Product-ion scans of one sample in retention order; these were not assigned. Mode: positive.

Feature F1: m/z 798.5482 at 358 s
391.283 999
149.023 187
740.563 149
184.074 85
279.159 70
738.572 60
167.033 52
739.478 45
261.149 31
408.312 26
549.487 21
185.076 14
113.133 14
615.499 14

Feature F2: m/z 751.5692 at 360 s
751.567 999
692.502 243
568.506 121
478.335 20
749.174 15
476.323 10
184.069 9
636.525 8
546.518 6
146.979 5
476.302 5

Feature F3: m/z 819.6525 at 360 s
732.552 999
184.074 154
809.587 66
819.659 62
807.575 60
808.578 56
771.475 32
810.570 31
585.513 23
806.584 22
429.239 17
806.549 17
649.488 16
770.485 15

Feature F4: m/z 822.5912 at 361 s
822.596 999
764.553 468
184.074 167
735.543 17
754.520 15
806.554 9
806.579 8
807.600 6
734.561 6
125.001 5

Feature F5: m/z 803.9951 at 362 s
782.567 999
783.570 981
784.569 623
184.074 623
621.479 88
185.081 87
745.481 61
413.267 40
621.462 39
779.546 30
220.172 27
645.499 24
785.567 22
489.237 17

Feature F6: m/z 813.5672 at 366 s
628.537 999
627.534 107
341.306 50
342.308 44
184.074 17

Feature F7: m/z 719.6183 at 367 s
184.074 999
185.076 366
186.078 159
701.588 50
125.000 26
717.298 18

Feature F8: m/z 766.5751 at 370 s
758.569 999
766.569 707
184.074 224
625.511 174
624.512 19
623.500 15

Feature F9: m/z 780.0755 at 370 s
759.573 999
758.568 604
721.475 577
184.073 542
760.577 498
597.486 465
185.077 87
575.500 86
146.982 44

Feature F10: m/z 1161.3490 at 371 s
782.569 999
758.568 878
780.546 780
781.556 597
759.568 479
805.553 373
804.551 313
783.573 294
806.554 166
760.570 156
184.072 152
784.570 120
722.476 43
808.582 41

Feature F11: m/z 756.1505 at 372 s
184.073 999
185.078 186
186.079 46

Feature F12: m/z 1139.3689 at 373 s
760.577 999
759.580 802
758.564 609
184.073 185
761.557 153
784.589 98
1122.717 88
806.554 74
758.527 48
1104.494 29
761.583 24
739.590 24

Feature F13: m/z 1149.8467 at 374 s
758.569 999
759.572 626
784.578 253
782.561 244
783.578 107
184.073 97
781.552 93
780.563 73
760.565 73
760.590 62
1149.861 47
809.593 40
808.576 28
807.570 28

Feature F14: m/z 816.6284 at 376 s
758.569 999
808.583 552
184.073 367
631.557 78
784.582 23
809.594 15
630.549 13
526.323 12

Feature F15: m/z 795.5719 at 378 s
784.584 999
795.580 454
184.074 180
785.586 142
747.492 131
623.500 105
790.569 33
786.591 27
601.517 24
787.594 21
748.499 18
783.578 12
782.566 12
624.501 12

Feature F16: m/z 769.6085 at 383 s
580.539 999
184.074 108
579.535 107
752.550 91
628.526 55
185.077 31
186.078 19

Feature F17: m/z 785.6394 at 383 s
184.073 999
185.076 454
783.080 163
125.001 84
86.098 35
497.344 34
496.339 26

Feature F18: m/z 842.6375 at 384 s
784.583 999
842.635 242
184.073 106

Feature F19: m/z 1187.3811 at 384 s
784.583 999
766.575 937
806.567 774
808.580 443
772.585 248
809.581 157
785.573 144
184.075 139
807.566 120
758.562 99
767.562 83
830.582 68
786.578 55
747.479 51

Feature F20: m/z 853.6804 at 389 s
766.571 999
184.073 110
795.597 97
770.600 27
768.594 26
793.584 23
625.521 17
783.571 16
580.525 16
770.564 15
770.623 11
526.342 11
794.580 10

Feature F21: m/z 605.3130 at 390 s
605.315 999
575.305 292
117.011 47
441.287 14
347.174 11
403.238 9
399.145 6

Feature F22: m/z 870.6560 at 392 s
769.590 999
812.605 429
870.654 300
768.589 160
184.074 129
811.604 65
770.599 54
760.586 34
783.578 33
185.079 19
826.552 16

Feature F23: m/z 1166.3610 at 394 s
760.582 999
761.587 855
811.608 476
810.598 447
762.593 254
184.072 159
794.598 124
812.612 116
744.591 41
782.578 40
768.589 32
812.573 22
790.555 20
504.342 19

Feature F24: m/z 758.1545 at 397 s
184.073 999
185.076 101
740.613 24
125.001 22

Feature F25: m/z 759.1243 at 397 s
184.073 999
185.076 179
186.079 51
125.001 25
740.599 17
86.099 13

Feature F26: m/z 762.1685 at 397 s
184.073 999
185.076 394
186.078 140
125.000 50
760.152 49
86.098 21

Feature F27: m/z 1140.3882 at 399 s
760.579 999
786.599 104
795.588 103
184.071 74
750.548 74
761.570 45
782.546 36
834.565 30
769.579 29
750.497 28
749.492 28
834.603 25
783.587 22
783.622 22

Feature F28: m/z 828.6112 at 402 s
828.608 999
770.599 255
184.073 135
769.508 14
772.580 8
786.597 7
769.597 5

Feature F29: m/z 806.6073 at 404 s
806.599 999
786.598 640
184.073 273
804.031 7

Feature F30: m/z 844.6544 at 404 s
786.599 999
844.643 313
184.073 110

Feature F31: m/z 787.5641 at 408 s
184.072 999
185.074 386
785.088 211
125.000 99
184.960 56
525.372 49
86.098 43
184.856 32
524.368 32
604.533 24

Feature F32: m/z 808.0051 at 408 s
786.594 999
787.599 936
184.072 467
788.602 417
749.504 385
625.513 260
603.531 68
185.074 48
146.980 32
720.589 19
806.002 19
761.590 12

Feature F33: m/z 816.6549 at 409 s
760.579 999
184.072 352
631.562 192
757.513 188
758.568 59
633.529 43
185.076 39
186.076 34
786.586 30
808.595 28
758.613 25

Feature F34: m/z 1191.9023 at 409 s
786.593 999
1191.885 652
787.600 650
810.591 534
809.584 418
808.576 348
811.596 209
788.602 199
184.073 82
812.617 38
789.602 37
775.597 22
625.521 20
750.519 19

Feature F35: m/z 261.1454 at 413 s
98.977 999
140.002 299
159.032 248
141.004 223
99.982 190
160.033 150
201.064 126
178.048 101
141.046 92
159.991 90
226.186 78
220.053 77
160.049 76
159.003 68

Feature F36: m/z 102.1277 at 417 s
102.130 999
60.048 378
60.085 356
58.067 35
57.075 13
74.099 12
84.084 12
61.068 7
72.084 7
53.014 6
53.006 6

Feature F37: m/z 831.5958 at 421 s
773.619 999
184.073 180
772.618 67
744.581 57
772.547 48
828.964 25
603.536 23
185.076 22
772.582 22
757.512 19
648.562 17
816.575 17
775.608 14
784.586 11

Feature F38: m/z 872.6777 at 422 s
814.621 999
184.073 907
771.605 133
813.620 111
772.608 48

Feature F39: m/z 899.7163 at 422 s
812.610 999
817.579 105
184.073 83
219.173 36
758.526 26
317.284 19
798.607 12
816.580 12
841.625 10

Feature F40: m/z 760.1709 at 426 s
184.073 999
185.076 147
742.628 46
125.000 26
758.208 20

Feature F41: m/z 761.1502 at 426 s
184.073 999
185.076 222
186.078 64
743.630 32
125.000 23

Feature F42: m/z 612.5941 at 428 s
612.595 999
59.063 127
535.521 97
534.508 83
283.269 51
266.283 36
60.063 32
535.545 29
594.581 20
517.520 19
553.535 16
536.512 16
264.278 13
265.272 11

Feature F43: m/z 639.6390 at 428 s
639.639 999
88.114 369
534.522 109
552.532 40
264.270 39
566.256 23
637.600 20
552.552 18
516.498 18
622.333 16
622.414 11
622.283 9
510.188 9
622.307 8

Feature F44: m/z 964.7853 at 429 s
574.510 999
964.793 930
413.272 106
822.608 63
822.651 51
877.526 39
810.607 38
788.624 37
579.539 21

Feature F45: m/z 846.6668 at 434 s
788.614 999
184.074 235
413.252 13

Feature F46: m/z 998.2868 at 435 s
998.283 999
371.101 183
429.087 125
355.070 124
445.118 94
503.101 60
341.016 52
281.049 51
981.623 36
963.231 35
963.252 35
947.200 34
913.558 25
921.629 22

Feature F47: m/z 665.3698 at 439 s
623.325 999
605.314 511
567.262 464
665.368 403
215.141 102
630.540 94
511.203 91
271.212 66
335.174 62
297.125 54
279.112 53
259.072 47
215.078 42
301.155 39

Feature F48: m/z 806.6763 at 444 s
806.668 999
748.617 832
184.073 189
747.604 30
665.585 25
415.272 10
185.077 10
414.271 9
719.446 8

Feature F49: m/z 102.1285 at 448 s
102.130 999
60.048 497
60.085 373
58.069 31
74.100 21
57.073 16
84.084 9
61.074 6
53.007 5

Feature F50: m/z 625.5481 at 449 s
625.545 999
59.063 96
534.527 28

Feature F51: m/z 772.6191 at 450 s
772.616 999
184.074 147
631.565 126
504.338 6

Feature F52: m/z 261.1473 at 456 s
98.976 999
140.005 535
158.994 479
141.013 472
200.064 256
159.031 228
107.088 150
102.131 146
177.081 144
160.043 137
160.000 46
141.043 43

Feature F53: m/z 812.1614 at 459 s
810.652 999
809.649 946
787.668 798
788.668 686
812.161 632
184.073 574
752.575 392
753.582 290
628.592 213
751.575 192
777.590 162
627.588 129
776.593 127
626.586 120

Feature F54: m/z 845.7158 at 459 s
787.667 999
845.716 216
184.073 165

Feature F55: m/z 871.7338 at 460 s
813.683 999
871.738 203
184.073 143
811.654 39

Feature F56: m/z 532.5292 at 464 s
515.414 999
532.529 674
329.215 326
151.097 296
143.016 283
333.295 49
89.061 44
115.021 39
161.027 37
347.219 24
55.021 22
133.086 22
515.349 21
89.006 20

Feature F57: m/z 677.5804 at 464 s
677.578 999
579.535 708
59.063 168
617.173 99
617.198 25
642.545 10
618.187 10
253.245 10
184.063 8
175.091 8
380.288 8

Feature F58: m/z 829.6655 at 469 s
823.667 999
184.073 977
185.076 254
764.591 199
824.669 142
776.600 127
640.604 103
811.679 91
186.078 89
652.598 88
766.648 70
784.668 65
604.610 56
812.492 41

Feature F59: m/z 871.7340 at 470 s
813.683 999
766.653 320
784.665 181
184.073 177
604.595 120
811.653 115
88.113 70
586.590 45
835.665 39
811.684 37
812.686 33
795.675 30
784.598 29
823.653 26

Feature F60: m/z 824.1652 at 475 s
765.596 999
764.591 677
640.603 454
641.600 426
824.166 216
396.219 20
822.075 16
619.630 13
601.604 12
184.076 12

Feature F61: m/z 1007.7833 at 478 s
617.512 999
1007.795 660
413.267 587
616.565 71
947.632 12
615.536 10

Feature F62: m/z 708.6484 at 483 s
708.648 999
88.113 454
603.595 42
621.614 13
89.117 13
88.075 10
262.246 9
602.581 9
621.584 8
664.549 6
593.538 6
675.472 6
651.194 6
663.450 5

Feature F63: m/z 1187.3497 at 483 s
1187.353 999
644.524 104
837.698 76
876.640 54
838.677 53
877.656 45
825.671 31
778.597 30
778.660 24
643.539 22
877.161 19
846.669 19
59.063 17
566.109 9

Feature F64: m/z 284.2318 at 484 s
88.114 999
284.233 773
267.141 253
199.180 154
239.149 137
197.130 113
201.162 98
143.152 96
114.961 86
84.089 74
196.146 72
225.113 69
176.149 61
127.086 58

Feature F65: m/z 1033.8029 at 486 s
643.523 999
1033.802 713
413.265 271
642.575 104
837.669 35
838.693 25
633.633 18
957.733 13

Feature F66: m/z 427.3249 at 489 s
427.327 999
418.322 170
264.271 110
162.946 109
185.117 90
222.019 60
121.100 31
88.115 26
418.830 26
297.245 19
308.212 18
203.123 17
315.249 16
409.314 14

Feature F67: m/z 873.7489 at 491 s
815.700 999
184.072 167
786.606 36
813.615 19
838.697 18
837.696 18
837.670 17
856.723 16
786.583 12
810.662 11
811.560 11

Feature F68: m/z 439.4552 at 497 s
88.114 999
439.461 827
352.360 191
422.354 100
102.129 87
352.209 73
240.152 70
269.162 61
239.147 53
352.236 46
398.298 44
89.113 31
352.176 30
89.062 30

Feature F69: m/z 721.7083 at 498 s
721.716 999
88.114 226
616.603 123
634.613 54
262.255 23
580.535 21
451.221 10
598.591 9
606.547 7

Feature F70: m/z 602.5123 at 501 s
602.518 999
88.113 454

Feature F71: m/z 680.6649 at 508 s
680.664 999
663.451 179
59.063 101
381.298 58
607.387 49
551.330 32
575.501 23
495.263 22
604.601 20
407.313 19
383.317 17
603.539 14
409.337 10
662.637 8

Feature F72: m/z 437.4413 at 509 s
88.114 999
350.338 216
392.290 211
377.242 201
149.025 131
354.200 109
354.163 62
256.959 60
375.245 48
223.101 37
150.026 35
350.214 31
84.081 30
280.152 28

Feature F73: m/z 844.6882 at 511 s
827.668 999
184.073 546
407.200 225
351.136 214
645.464 176
243.079 134
589.401 112
185.077 69
219.176 67
826.717 56
299.141 50
784.547 47
201.031 40
771.600 39

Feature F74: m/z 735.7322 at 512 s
735.732 999
88.114 263
630.615 172
648.626 79
262.253 26
618.615 12
612.601 12

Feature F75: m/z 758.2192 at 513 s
758.221 999
281.052 144
503.105 123
429.086 88
341.015 78
355.070 48
415.036 47
221.084 30
147.065 16
184.073 14
207.033 11
326.965 10
295.103 8
741.201 7

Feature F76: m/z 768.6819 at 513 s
768.688 999
389.306 298
282.280 290
184.073 201
627.526 198
88.114 162
579.538 146
708.547 106
706.621 94
308.292 62
363.285 31
627.566 29
686.569 28
551.503 28

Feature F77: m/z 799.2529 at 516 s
799.247 999
391.283 958
392.286 656
149.022 309
279.159 165
167.035 100
280.163 100
261.151 96
580.525 68
409.316 64
150.026 58
739.451 51
738.994 51
59.063 44

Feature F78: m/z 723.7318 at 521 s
723.732 999
88.114 276
618.617 151
636.626 63
370.356 46
369.351 33
264.269 17
282.278 15
283.283 11
600.606 11
706.503 10
250.253 8
624.625 6
663.456 5

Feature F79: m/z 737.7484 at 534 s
737.747 999
88.114 404
632.633 248
650.642 114
264.268 41
614.621 20
702.572 16
735.393 8
579.533 6
282.280 5

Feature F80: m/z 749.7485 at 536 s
632.630 999
749.750 676
650.639 222
264.266 159
709.380 135
647.459 107
88.115 90
650.659 73
614.622 63
433.353 48
116.148 47
654.125 40
732.591 34
732.668 34

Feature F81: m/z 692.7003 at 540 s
692.703 999
59.063 71
657.570 49
674.666 32
577.514 32
459.296 26
369.349 21
413.262 21
657.640 21
403.251 17
347.168 16
347.185 12
339.295 11
404.241 9

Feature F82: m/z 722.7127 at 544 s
722.715 999
59.064 90
607.569 63
704.699 46
646.650 29
704.676 29
423.355 28
369.355 21
705.495 19
449.368 18
452.226 13
705.716 13
575.500 12
88.114 11

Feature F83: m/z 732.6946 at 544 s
732.697 999
88.113 129
646.655 16
184.073 13
370.357 11
547.330 6
371.366 6

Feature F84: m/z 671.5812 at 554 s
671.580 999
369.352 773
636.594 254
367.336 54
303.224 54
161.132 45
285.246 43
303.241 37
257.230 28
175.145 24
259.246 20
247.246 20
147.116 20
398.382 20

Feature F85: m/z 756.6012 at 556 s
756.607 999
696.584 230
337.241 128
397.295 19
184.075 15
365.141 12
416.308 12
687.568 12
100.114 9
360.352 9
366.143 8
636.529 8
88.114 8
739.550 5

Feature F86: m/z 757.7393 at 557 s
757.742 999
100.113 169
697.591 140
337.247 36
338.251 26
740.521 24
184.075 16
337.232 16
429.077 15
361.277 13
642.590 11
341.020 11
281.052 9
282.285 8

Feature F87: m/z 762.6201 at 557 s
465.394 999
463.378 664
601.519 632
680.619 629
491.409 437
575.504 337
547.471 316
573.488 305
489.393 304
545.455 270
517.427 263
745.633 233
467.409 224
519.438 144

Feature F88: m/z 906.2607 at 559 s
906.257 999
429.088 179
355.069 118
341.018 46
281.050 41
221.085 31
503.108 16
889.229 14
295.103 13
415.036 11
207.032 10
266.999 7
651.144 7
577.124 7

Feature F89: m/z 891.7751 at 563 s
891.766 999
874.741 798
592.494 271
603.534 207
254.210 92
602.519 83
856.750 68
604.536 55
591.492 51
618.512 33
601.514 33
576.514 31
610.506 23
594.518 23

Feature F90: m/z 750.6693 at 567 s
750.662 999
549.489 337
88.113 137
477.392 71
479.409 48
505.423 46
451.374 40
521.455 36
715.591 23
577.516 14
715.655 12
563.499 10
733.611 10
535.479 10

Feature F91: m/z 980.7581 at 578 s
963.728 999
980.753 478
655.492 108
291.233 77
429.088 28
281.049 18
347.258 18
503.106 17
355.073 17
430.096 13
945.803 12
898.697 11
356.072 10

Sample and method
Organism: Homo sapiens
Sample: material: plasma; clinical group: scleroderma, low risk of PAH; treatment: rest; method: reversed-phase LC-MS, positive mode, QTOF
Dataset: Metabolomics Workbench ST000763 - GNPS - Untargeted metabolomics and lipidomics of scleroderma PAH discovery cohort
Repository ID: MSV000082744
